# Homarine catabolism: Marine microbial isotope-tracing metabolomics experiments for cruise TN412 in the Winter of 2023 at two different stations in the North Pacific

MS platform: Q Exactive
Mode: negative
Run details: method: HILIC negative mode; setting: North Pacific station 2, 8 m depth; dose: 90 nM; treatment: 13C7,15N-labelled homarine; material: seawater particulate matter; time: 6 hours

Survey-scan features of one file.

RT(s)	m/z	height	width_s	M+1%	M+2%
553	95.979	1.8e5	149	-	-
553	116.071	1.1e5	11	-	-
553	134.960	9.6e4	44	-	-
553	138.019	5.0e4	17	-	-
553	284.268	4.1e4	17	-	-
554	253.093	2.9e5	12	11	-
554	132.983	2.3e5	45	-	-
554	316.089	4.2e4	6	-	-
555	275.063	4.0e4	6	-	-
555	110.043	3.9e4	15	-	-
556	61.017	2.2e5	8	-	-
557	61.002	1.4e5	11	-	-
557	190.974	5.5e4	16	-	-
558	333.019	1.4e5	6	-	-
558	335.018	1.2e5	6	-	-
560	133.984	7.0e4	22	-	-
560	146.024	3.9e4	16	-	-
562	61.115	2.2e5	35	-	-
562	212.875	4.6e4	20	-	-
563	356.876	7.7e4	9	-	-
563	171.138	4.3e4	7	-	-
564	136.909	4.5e4	9	-	-
565	151.025	1.1e5	21	-	-
565	208.110	6.6e4	6	-	-
565	358.874	6.1e4	6	-	-
565	220.894	5.3e4	13	-	-
565	138.906	5.1e4	6	-	-
565	123.734	3.9e4	17	-	-
566	91.021	1.8e5	238	-	-
566	61.036	7.6e4	30	-	-
566	80.902	5.1e4	6	-	-
566	78.905	4.9e4	6	-	-
567	93.033	2.0e5	151	-	-
567	200.823	1.9e5	20	-	-
567	82.029	1.8e5	5	-	-
567	107.037	4.8e4	6	-	-
567	286.731	4.7e4	5	-	-
568	111.055	1.6e5	7	-	-
568	214.081	1.4e5	21	-	-
568	198.825	9.1e4	20	-	-
568	280.714	6.5e4	16	-	-
568	212.133	4.8e4	11	-	-
569	160.842	2.6e5	21	-	-
569	261.742	1.6e5	16	-	-
569	302.731	5.4e4	6	-	-
570	268.732	1.5e5	15	-	-
570	177.869	1.1e5	14	-	-
570	63.999	1.0e5	44	-	-
570	141.001	9.8e4	85	-	-
570	260.811	8.6e4	19	-	-
570	179.844	7.4e4	22	-	-
570	129.091	6.8e4	25	-	-
570	307.679	6.5e4	16	-	-
570	301.683	5.8e4	34	-	-
570	81.104	4.4e4	8	-	-
571	252.884	2.1e5	28	-	-
571	80.954	1.1e5	11	-	-
571	322.727	8.2e4	18	-	-
571	143.920	6.6e4	18	-	-
571	178.843	4.2e5	26	-	-
571	78.954	8.9e4	15	-	-
571	290.007	7.2e4	22	-	-
571	310.675	7.1e4	35	-	-
571	348.707	5.7e4	10	-	-
572	131.035	2.6e5	5	-	-
572	118.040	2.5e5	7	-	-
572	300.685	2.3e5	35	-	-
572	115.075	2.0e5	160	-	-
572	90.009	1.6e5	9	-	-
572	265.922	1.6e5	13	-	-
572	179.867	9.1e4	5	-	-
573	158.844	1.7e5	19	-	-
573	258.814	1.1e5	22	-	-
573	267.920	1.0e5	17	-	-
573	346.709	6.7e4	16	-	-
573	175.871	5.6e4	12	-	-
573	256.236	5.1e4	7	-	-
574	61.027	9.0e4	43	-	-
575	162.840	1.6e5	17	-	-
575	101.060	1.3e5	152	-	-
575	80.929	9.8e4	16	-	-
575	320.729	8.3e4	17	-	-
575	78.931	8.2e4	17	-	-
575	96.056	7.0e4	14	-	-
575	123.691	4.5e4	7	-	-
576	303.682	9.0e4	37	-	-
577	263.924	9.1e4	13	-	-
577	278.716	8.6e4	11	-	-
577	305.680	8.2e4	36	-	-
577	123.736	4.0e4	12	-	-
578	254.882	1.8e5	32	-	-
578	61.998	1.4e5	24	-	-
578	202.820	1.0e5	21	-	-
578	292.005	8.0e4	8	-	-
578	78.905	6.7e4	11	-	-
579	302.731	5.9e4	6	-	-
579	138.019	4.2e4	7	-	-
580	294.689	1.1e5	21	-	-
580	298.686	1.1e5	18	-	-
580	296.688	9.7e4	25	-	-
